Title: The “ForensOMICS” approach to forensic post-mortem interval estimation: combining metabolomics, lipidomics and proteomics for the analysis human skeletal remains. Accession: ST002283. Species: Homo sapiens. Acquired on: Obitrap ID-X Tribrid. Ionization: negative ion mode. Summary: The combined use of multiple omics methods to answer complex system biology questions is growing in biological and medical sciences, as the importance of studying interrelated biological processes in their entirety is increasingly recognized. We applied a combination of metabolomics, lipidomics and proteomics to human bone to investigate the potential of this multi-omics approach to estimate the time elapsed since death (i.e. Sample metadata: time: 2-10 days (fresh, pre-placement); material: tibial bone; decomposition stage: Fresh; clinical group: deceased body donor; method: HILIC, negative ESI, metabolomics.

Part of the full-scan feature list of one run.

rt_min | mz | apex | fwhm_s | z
6.38 | 596.487 | 6.8e4 | 5 | -
6.38 | 1067.715 | 5.3e4 | 7 | 1
6.38 | 878.641 | 4.3e4 | 7 | -
6.38 | 793.491 | 4.1e4 | 13 | -
6.39 | 797.612 | 1.3e5 | 13 | -
6.39 | 694.531 | 1.2e5 | 9 | -
6.39 | 793.578 | 7.0e4 | 10 | 1
6.39 | 1073.707 | 6.0e4 | 10 | -
6.39 | 486.414 | 4.6e4 | 6 | -
6.39 | 566.476 | 4.1e4 | 6 | -
6.40 | 750.526 | 2.4e5 | 6 | 1
6.40 | 660.399 | 1.1e5 | 97 | -
6.40 | 1027.702 | 1.0e5 | 30 | -
6.40 | 952.527 | 8.9e4 | 9 | 1
6.40 | 773.553 | 6.7e4 | 6 | 1
6.40 | 512.176 | 4.8e4 | 9 | -
6.42 | 787.571 | 1.5e5 | 8 | -
6.42 | 1173.757 | 1.1e5 | 5 | 1
6.42 | 885.646 | 4.1e4 | 19 | -
6.43 | 863.621 | 1.2e5 | 34 | -
6.43 | 754.551 | 9.9e4 | 6 | -
6.43 | 867.514 | 6.8e4 | 8 | -
6.43 | 798.615 | 6.7e4 | 13 | -
6.43 | 871.616 | 4.2e4 | 8 | -
6.44 | 945.507 | 1.8e5 | 9 | 1
6.44 | 818.559 | 8.1e4 | 6 | -
6.44 | 928.678 | 4.3e4 | 11 | -
6.44 | 899.642 | 4.3e4 | 8 | -
6.45 | 1029.718 | 1.5e5 | 72 | -
6.45 | 764.552 | 1.5e5 | 5 | -
6.45 | 805.522 | 1.5e5 | 9 | 1
6.45 | 754.391 | 8.0e4 | 6 | -
6.45 | 439.352 | 5.0e4 | 26 | -
6.45 | 894.632 | 4.5e4 | 34 | -
6.45 | 1079.837 | 4.3e4 | 9 | -
6.45 | 861.542 | 1.1e5 | 6 | 1
6.45 | 783.594 | 1.0e5 | 10 | 1
6.45 | 864.625 | 7.3e4 | 27 | -
6.45 | 583.213 | 5.1e4 | 36 | -
6.45 | 845.643 | 4.9e4 | 6 | -
6.46 | 951.524 | 1.6e5 | 10 | -
6.46 | 933.663 | 1.5e5 | 23 | 1
6.46 | 788.574 | 8.2e4 | 7 | -
6.46 | 832.538 | 7.1e4 | 6 | -
6.46 | 607.492 | 6.8e4 | 6 | -
6.46 | 831.524 | 6.0e4 | 6 | -
6.46 | 929.529 | 4.2e4 | 7 | -
6.46 | 888.660 | 4.0e4 | 5 | -
6.46 | 661.399 | 3.9e4 | 40 | -
6.47 | 821.574 | 7.7e4 | 6 | -
6.47 | 765.552 | 7.6e4 | 10 | -
6.47 | 1041.740 | 6.7e4 | 28 | -
6.47 | 1065.773 | 4.6e4 | 3 | -
6.48 | 873.508 | 8.1e4 | 5 | 1
6.48 | 1013.494 | 6.0e4 | 9 | -
6.50 | 1175.770 | 9.6e4 | 7 | 1
6.50 | 1019.510 | 5.3e4 | 11 | -
6.50 | 1066.780 | 4.1e4 | 8 | -
6.50 | 766.551 | 4.1e4 | 9 | -
6.51 | 825.635 | 9.1e4 | 26 | -
6.51 | 659.511 | 8.7e4 | 6 | 1
6.51 | 822.577 | 4.5e4 | 8 | -
6.51 | 887.660 | 4.3e4 | 5 | -
6.51 | 721.523 | 4.1e4 | 5 | -
6.51 | 975.665 | 3.9e4 | 5 | -
6.52 | 1049.743 | 4.4e4 | 7 | -
6.52 | 953.592 | 4.4e4 | 8 | -
6.53 | 633.508 | 1.2e5 | 5 | 1
6.53 | 885.604 | 1.1e5 | 8 | 1
6.53 | 847.589 | 1.0e5 | 7 | -
6.53 | 844.529 | 8.4e4 | 6 | 1
6.53 | 877.597 | 8.1e4 | 6 | 1
6.53 | 867.653 | 4.7e4 | 14 | -
6.53 | 1057.711 | 4.1e4 | 6 | -
6.53 | 724.542 | 4.1e4 | 17 | -
6.54 | 760.555 | 7.8e4 | 6 | -
6.54 | 1037.748 | 6.6e4 | 16 | -
6.54 | 1067.715 | 6.2e4 | 12 | 1
6.55 | 545.492 | 2.0e5 | 6 | 1
6.55 | 753.512 | 6.5e4 | 6 | 1
6.55 | 1149.890 | 4.9e4 | 5 | 1
6.55 | 813.591 | 4.0e4 | 5 | -
6.56 | 737.555 | 1.2e5 | 7 | 1
6.56 | 758.563 | 4.4e4 | 9 | -
6.58 | 725.518 | 1.1e5 | 6 | 1
6.58 | 755.562 | 6.8e4 | 6 | -
6.58 | 671.500 | 6.1e4 | 6 | -
6.58 | 791.564 | 4.6e4 | 11 | -
6.58 | 670.488 | 4.2e4 | 10 | -
6.59 | 841.566 | 1.1e5 | 9 | 1
6.59 | 1016.724 | 9.5e4 | 32 | -
6.59 | 577.445 | 8.5e4 | 6 | 1
6.59 | 724.607 | 7.6e4 | 7 | 1
6.59 | 890.639 | 6.5e4 | 6 | -
6.59 | 1043.745 | 4.5e4 | 3 | -
6.59 | 1135.695 | 3.9e4 | 4 | -
6.60 | 864.654 | 2.1e5 | 6 | 1
6.60 | 767.564 | 7.7e4 | 7 | 1
6.60 | 1093.735 | 5.5e4 | 14 | -
6.60 | 899.630 | 4.3e4 | 11 | -
6.61 | 903.614 | 1.1e5 | 6 | 1
6.61 | 623.450 | 7.2e4 | 5 | 1
6.61 | 895.646 | 4.0e4 | 6 | -
6.62 | 985.742 | 1.5e5 | 17 | -
6.62 | 1051.721 | 7.2e4 | 19 | 1
6.62 | 846.643 | 6.5e4 | 6 | -
6.62 | 452.921 | 6.2e4 | 15 | -
6.62 | 1034.755 | 5.2e4 | 19 | -
6.62 | 1018.725 | 4.6e4 | 15 | -
6.62 | 1097.710 | 3.9e4 | 16 | -
6.63 | 805.578 | 1.4e5 | 14 | 1
6.63 | 972.702 | 1.4e5 | 36 | -
6.63 | 772.374 | 1.2e5 | 14 | -
6.63 | 445.258 | 1.2e5 | 36 | -
6.63 | 751.533 | 9.9e4 | 7 | 1
6.63 | 889.675 | 9.8e4 | 6 | -
6.63 | 1047.730 | 9.5e4 | 10 | -
6.63 | 1046.715 | 6.2e4 | 70 | -
6.63 | 1042.741 | 5.9e4 | 16 | -
6.63 | 976.669 | 5.4e4 | 5 | -
6.63 | 683.311 | 4.1e4 | 6 | -
6.64 | 768.605 | 1.5e5 | 10 | -
6.64 | 773.516 | 1.0e5 | 6 | 1
6.64 | 1077.738 | 9.1e4 | 14 | 1
6.64 | 1055.740 | 5.9e4 | 21 | 1
6.64 | 929.630 | 4.5e4 | 7 | -
6.65 | 749.556 | 1.1e5 | 6 | -
6.65 | 775.531 | 1.1e5 | 7 | -
6.65 | 793.581 | 7.2e4 | 11 | 1
6.65 | 452.311 | 5.3e4 | 23 | -
6.65 | 799.571 | 5.1e4 | 15 | -
6.66 | 1011.759 | 1.4e5 | 17 | 1
6.66 | 890.673 | 1.4e5 | 6 | -
6.66 | 924.680 | 4.0e4 | 14 | -
6.67 | 669.485 | 5.2e4 | 8 | -
6.67 | 633.341 | 4.8e4 | 14 | -
6.67 | 676.390 | 4.3e4 | 35 | -
6.67 | 754.590 | 4.4e4 | 10 | -
6.67 | 986.746 | 4.3e4 | 18 | -
6.67 | 1038.706 | 4.1e4 | 13 | -
6.68 | 831.595 | 6.0e4 | 13 | -
6.69 | 916.693 | 7.6e4 | 23 | -
6.69 | 859.586 | 5.7e4 | 8 | 1
6.69 | 779.529 | 5.0e4 | 7 | -
6.69 | 1091.719 | 4.6e4 | 24 | -
6.69 | 1049.782 | 4.1e4 | 10 | -
6.70 | 796.628 | 4.9e4 | 11 | -
6.70 | 439.281 | 4.3e4 | 34 | -
6.71 | 861.603 | 1.2e5 | 10 | -
6.71 | 938.532 | 1.1e5 | 6 | 1
6.71 | 811.623 | 1.0e5 | 13 | 1
6.71 | 792.529 | 5.8e4 | 7 | -
6.71 | 1016.736 | 5.5e4 | 16 | -
6.71 | 776.575 | 5.3e4 | 8 | -
6.71 | 1125.890 | 5.1e4 | 8 | -
6.71 | 1040.720 | 3.9e4 | 10 | -
6.72 | 908.635 | 5.3e4 | 3 | -
6.72 | 932.514 | 4.5e4 | 7 | 1
6.73 | 1049.706 | 7.2e4 | 26 | -
6.73 | 864.623 | 6.3e4 | 10 | -
6.73 | 993.689 | 5.1e4 | 5 | -
6.73 | 1000.501 | 4.7e4 | 5 | -
6.73 | 1103.707 | 4.3e4 | 5 | -
6.74 | 1035.726 | 7.5e4 | 15 | -
6.74 | 508.471 | 4.5e4 | 6 | -
6.74 | 1066.705 | 4.5e4 | 17 | -
6.75 | 622.464 | 2.2e5 | 6 | 1
6.75 | 593.488 | 1.3e5 | 6 | 1
6.75 | 858.644 | 1.0e5 | 7 | -
6.75 | 698.583 | 5.1e4 | 8 | -
6.75 | 1065.774 | 4.5e4 | 14 | -
6.75 | 666.459 | 3.9e4 | 3 | -
6.76 | 801.546 | 1.1e5 | 14 | -
6.77 | 960.682 | 1.2e5 | 24 | -
6.77 | 1065.702 | 6.9e4 | 18 | -
6.77 | 1047.771 | 4.8e4 | 16 | 1
6.77 | 598.503 | 4.7e4 | 6 | -
6.78 | 847.627 | 2.3e5 | 18 | 1
6.78 | 828.573 | 2.3e5 | 15 | -
6.78 | 708.612 | 1.6e5 | 6 | 1
6.78 | 860.631 | 1.5e5 | 7 | -
6.78 | 1036.731 | 4.8e4 | 14 | -
6.78 | 928.674 | 4.8e4 | 18 | -
6.78 | 845.606 | 3.9e4 | 3 | -
6.79 | 1033.710 | 8.5e4 | 6 | -
6.79 | 1151.901 | 4.9e4 | 7 | -
6.79 | 1017.680 | 4.4e4 | 5 | -
6.79 | 902.640 | 4.3e4 | 19 | -
6.79 | 830.578 | 4.3e4 | 5 | -
6.80 | 878.643 | 1.0e5 | 9 | -
6.80 | 667.513 | 8.4e4 | 7 | 1
6.80 | 879.536 | 8.3e4 | 6 | 1
6.80 | 847.587 | 6.6e4 | 6 | 1
6.80 | 805.545 | 5.6e4 | 4 | -
6.80 | 915.651 | 5.2e4 | 17 | 1
6.80 | 906.631 | 4.8e4 | 25 | -
6.80 | 725.554 | 4.7e4 | 17 | -
6.81 | 995.763 | 2.2e5 | 10 | 1
6.81 | 959.679 | 1.9e5 | 26 | -
6.81 | 879.653 | 1.4e5 | 27 | 1
6.81 | 762.583 | 1.3e5 | 6 | -
6.81 | 739.549 | 1.1e5 | 5 | -
6.81 | 813.552 | 9.5e4 | 5 | -
6.81 | 885.605 | 9.5e4 | 6 | 1
6.81 | 812.548 | 9.3e4 | 6 | -
6.81 | 1061.743 | 8.3e4 | 14 | 1
6.81 | 734.531 | 8.3e4 | 5 | 1
6.81 | 869.638 | 6.2e4 | 10 | -
6.81 | 584.487 | 5.0e4 | 3 | -
6.82 | 915.690 | 1.2e5 | 22 | -
6.82 | 890.638 | 4.9e4 | 11 | -
6.82 | 947.524 | 4.7e4 | 6 | 1
6.83 | 885.553 | 1.8e5 | 6 | 1
6.83 | 877.639 | 1.5e5 | 26 | -
6.83 | 689.554 | 1.0e5 | 5 | -
6.83 | 953.540 | 5.6e4 | 5 | 1
6.83 | 772.579 | 4.9e4 | 13 | -
6.84 | 905.669 | 1.0e5 | 10 | -
6.84 | 777.548 | 7.7e4 | 6 | 1
6.84 | 941.592 | 6.9e4 | 6 | 1
6.84 | 799.531 | 6.9e4 | 6 | 1
6.84 | 863.562 | 6.7e4 | 7 | 1
6.84 | 649.370 | 6.3e4 | 19 | -
6.84 | 741.549 | 4.8e4 | 6 | -
6.84 | 1034.758 | 4.6e4 | 3 | -
6.85 | 986.698 | 1.4e5 | 28 | -
6.85 | 865.660 | 8.3e4 | 7 | -
6.85 | 935.573 | 5.4e4 | 4 | -
6.85 | 697.408 | 5.3e4 | 35 | -
6.85 | 877.595 | 5.1e4 | 5 | -
6.85 | 1048.729 | 4.9e4 | 7 | -
6.85 | 952.711 | 4.3e4 | 5 | -
6.85 | 851.562 | 1.4e5 | 6 | 1
6.85 | 841.594 | 6.2e4 | 10 | -
6.85 | 1137.889 | 5.3e4 | 7 | 1
6.85 | 911.620 | 4.2e4 | 7 | -
6.87 | 648.480 | 2.4e5 | 5 | 1
6.87 | 593.440 | 1.8e5 | 5 | 1
6.87 | 619.503 | 1.7e5 | 5 | 1
6.87 | 674.501 | 5.4e4 | 4 | -
6.87 | 733.438 | 4.2e4 | 58 | -
6.87 | 683.311 | 4.1e4 | 16 | -
6.87 | 417.284 | 4.0e4 | 10 | -
6.88 | 903.614 | 1.5e5 | 5 | 1
6.88 | 969.682 | 9.4e4 | 30 | -
6.88 | 1059.729 | 7.0e4 | 22 | 1
6.88 | 951.668 | 5.0e4 | 11 | -
6.88 | 534.486 | 4.5e4 | 5 | -
6.89 | 841.636 | 6.2e4 | 15 | -
6.89 | 1050.708 | 5.2e4 | 22 | -
6.90 | 985.694 | 2.3e5 | 25 | -
6.90 | 899.622 | 1.6e5 | 6 | 1
6.90 | 853.635 | 1.2e5 | 26 | 1
6.90 | 894.631 | 4.4e4 | 2 | -
6.90 | 974.739 | 4.0e4 | 7 | -
6.91 | 764.541 | 1.4e5 | 5 | 1
6.91 | 757.559 | 8.8e4 | 14 | 1
6.91 | 906.672 | 5.8e4 | 16 | -
6.91 | 877.660 | 5.5e4 | 3 | -
6.91 | 563.429 | 4.8e4 | 4 | -
6.91 | 1018.724 | 4.8e4 | 10 | -
6.91 | 967.607 | 4.5e4 | 5 | -
6.91 | 706.596 | 4.1e4 | 12 | -
6.92 | 768.605 | 1.4e5 | 9 | 1
6.92 | 771.575 | 9.0e4 | 11 | -
6.92 | 944.686 | 6.3e4 | 21 | -
6.92 | 950.737 | 5.0e4 | 8 | -
6.92 | 1065.701 | 4.4e4 | 8 | -
6.93 | 890.671 | 1.3e5 | 5 | -
6.93 | 929.629 | 6.6e4 | 5 | 1
6.94 | 1017.219 | 8.7e4 | 5 | 1
6.94 | 1042.239 | 8.4e4 | 5 | 1
6.94 | 1015.220 | 7.8e4 | 4 | 1
6.96 | 683.544 | 1.4e5 | 9 | 1
6.96 | 949.733 | 7.5e4 | 6 | -
6.96 | 965.540 | 4.5e4 | 3 | -
6.96 | 928.671 | 4.2e4 | 6 | -
6.97 | 605.334 | 6.1e4 | 10 | -
6.98 | 753.586 | 1.1e5 | 6 | 1
6.98 | 783.573 | 7.4e4 | 7 | 1
6.98 | 701.551 | 6.3e4 | 5 | -
6.98 | 924.680 | 5.7e4 | 12 | -
6.98 | 720.408 | 4.0e4 | 13 | -
6.99 | 857.645 | 8.2e4 | 8 | -
6.99 | 810.569 | 7.8e4 | 9 | -
6.99 | 815.602 | 5.4e4 | 12 | -
6.99 | 606.321 | 5.1e4 | 35 | -
6.99 | 891.535 | 4.9e4 | 5 | -
6.99 | 863.618 | 4.7e4 | 12 | -
6.99 | 832.563 | 4.3e4 | 7 | 1
7.00 | 811.627 | 8.3e4 | 6 | 1
7.00 | 897.553 | 7.7e4 | 6 | 1
7.01 | 789.586 | 2.4e5 | 12 | 1
7.01 | 790.556 | 1.2e5 | 6 | 1
7.01 | 858.645 | 1.1e5 | 6 | -
7.01 | 923.676 | 9.3e4 | 12 | -
7.01 | 878.668 | 4.9e4 | 12 | -
7.01 | 930.698 | 4.8e4 | 6 | -
7.01 | 919.602 | 4.1e4 | 30 | -
7.02 | 885.658 | 8.2e4 | 22 | -
7.02 | 1017.679 | 6.9e4 | 12 | -
7.02 | 873.643 | 5.7e4 | 12 | -
7.02 | 869.658 | 5.1e4 | 12 | -
7.02 | 1125.889 | 4.3e4 | 10 | 1
7.02 | 919.550 | 4.1e4 | 4 | -
7.03 | 773.376 | 5.8e4 | 18 | 1
7.03 | 1050.709 | 5.6e4 | 4 | -
7.03 | 477.342 | 4.7e4 | 35 | -
7.04 | 875.618 | 1.9e5 | 8 | 1
7.04 | 681.529 | 1.7e5 | 6 | -
7.04 | 451.309 | 1.6e5 | 85 | -
7.04 | 969.696 | 9.5e4 | 3 | -
7.04 | 775.595 | 8.0e4 | 8 | -
7.04 | 730.328 | 5.4e4 | 15 | 1
7.04 | 1139.900 | 5.0e4 | 8 | 1
7.04 | 943.605 | 3.9e4 | 6 | -
7.05 | 825.606 | 2.1e5 | 31 | -
7.05 | 847.587 | 9.9e4 | 8 | 1
7.05 | 675.388 | 8.0e4 | 37 | -
7.05 | 519.388 | 7.0e4 | 8 | -
7.05 | 483.326 | 6.1e4 | 41 | -
7.05 | 560.347 | 5.4e4 | 13 | -
7.05 | 650.366 | 5.1e4 | 54 | -
7.05 | 888.662 | 5.1e4 | 11 | -
7.05 | 1018.681 | 4.9e4 | 12 | -
7.05 | 871.657 | 4.9e4 | 4 | -
7.05 | 906.631 | 4.9e4 | 12 | -
7.05 | 446.261 | 4.8e4 | 13 | -
7.05 | 687.430 | 4.6e4 | 23 | -
7.06 | 973.734 | 7.2e4 | 13 | -
7.06 | 736.547 | 3.9e4 | 8 | -
7.07 | 606.508 | 9.7e4 | 8 | -
7.07 | 809.575 | 9.4e4 | 8 | -
7.07 | 682.532 | 8.8e4 | 5 | -
7.09 | 829.616 | 9.2e4 | 9 | 1
7.09 | 967.686 | 7.0e4 | 12 | 1
7.09 | 1097.702 | 5.7e4 | 8 | -
7.09 | 623.498 | 4.5e4 | 4 | -
7.10 | 941.590 | 8.0e4 | 5 | 1
7.10 | 417.285 | 6.9e4 | 8 | -
7.10 | 596.480 | 6.5e4 | 5 | -
7.10 | 531.371 | 5.0e4 | 31 | -
7.11 | 926.655 | 2.2e5 | 8 | -
7.11 | 378.916 | 2.0e5 | 22 | -
7.11 | 556.492 | 1.8e5 | 5 | 1
7.11 | 569.334 | 1.5e5 | 127 | -
7.11 | 745.560 | 1.5e5 | 7 | -
7.11 | 788.542 | 1.3e5 | 8 | -
7.11 | 861.603 | 1.3e5 | 15 | -
7.11 | 929.673 | 1.2e5 | 5 | -
7.11 | 546.464 | 1.1e5 | 5 | 1
7.11 | 446.904 | 1.0e5 | 28 | -
7.11 | 905.629 | 1.0e5 | 11 | -
7.11 | 868.612 | 8.9e4 | 8 | 1
7.11 | 573.483 | 7.4e4 | 5 | -
7.11 | 1048.729 | 6.9e4 | 6 | -
7.11 | 452.921 | 6.8e4 | 28 | -
7.11 | 1044.699 | 6.7e4 | 15 | -
7.11 | 935.572 | 6.5e4 | 4 | -
7.11 | 1042.770 | 6.1e4 | 4 | -
7.11 | 438.287 | 6.1e4 | 11 | -
7.11 | 836.592 | 5.7e4 | 11 | -
7.11 | 362.939 | 5.1e4 | 19 | -
7.11 | 607.511 | 4.8e4 | 8 | -
7.11 | 737.553 | 4.3e4 | 10 | -
7.11 | 1137.888 | 4.1e4 | 7 | -
7.12 | 969.680 | 1.8e5 | 8 | 1
7.12 | 1013.702 | 1.8e5 | 6 | 1
7.12 | 455.248 | 1.6e5 | 7 | 1
7.12 | 901.636 | 1.5e5 | 7 | 1
7.12 | 395.264 | 1.2e5 | 8 | -
7.12 | 842.596 | 1.1e5 | 7 | 1
7.12 | 841.592 | 9.7e4 | 7 | -
7.12 | 931.643 | 8.9e4 | 3 | 1
7.12 | 1096.695 | 8.3e4 | 5 | -
7.12 | 545.313 | 7.3e4 | 11 | -
7.12 | 1075.721 | 6.7e4 | 20 | -
7.12 | 380.271 | 5.9e4 | 22 | -
7.12 | 696.545 | 5.9e4 | 10 | -
7.12 | 1037.703 | 4.9e4 | 9 | 1
7.12 | 1010.699 | 4.8e4 | 24 | -
7.12 | 811.589 | 4.7e4 | 12 | -
7.12 | 377.299 | 4.4e4 | 40 | -
7.12 | 1073.704 | 4.1e4 | 7 | -
7.13 | 867.652 | 2.0e5 | 9 | 1
7.13 | 1016.721 | 1.5e5 | 7 | -
7.13 | 883.646 | 1.4e5 | 24 | 1
7.13 | 761.516 | 1.4e5 | 5 | 1
7.13 | 826.610 | 1.3e5 | 33 | -
7.13 | 789.546 | 1.1e5 | 12 | -
7.13 | 855.610 | 1.1e5 | 6 | -
7.13 | 815.573 | 8.8e4 | 5 | -
7.13 | 384.933 | 8.0e4 | 33 | -
7.13 | 1067.716 | 6.8e4 | 11 | -
7.13 | 809.608 | 5.0e4 | 6 | -
7.13 | 683.504 | 5.0e4 | 8 | -
7.13 | 531.348 | 4.8e4 | 4 | -
7.13 | 445.219 | 4.6e4 | 4 | -
7.13 | 1152.909 | 4.5e4 | 4 | 1
7.13 | 967.606 | 4.4e4 | 12 | -
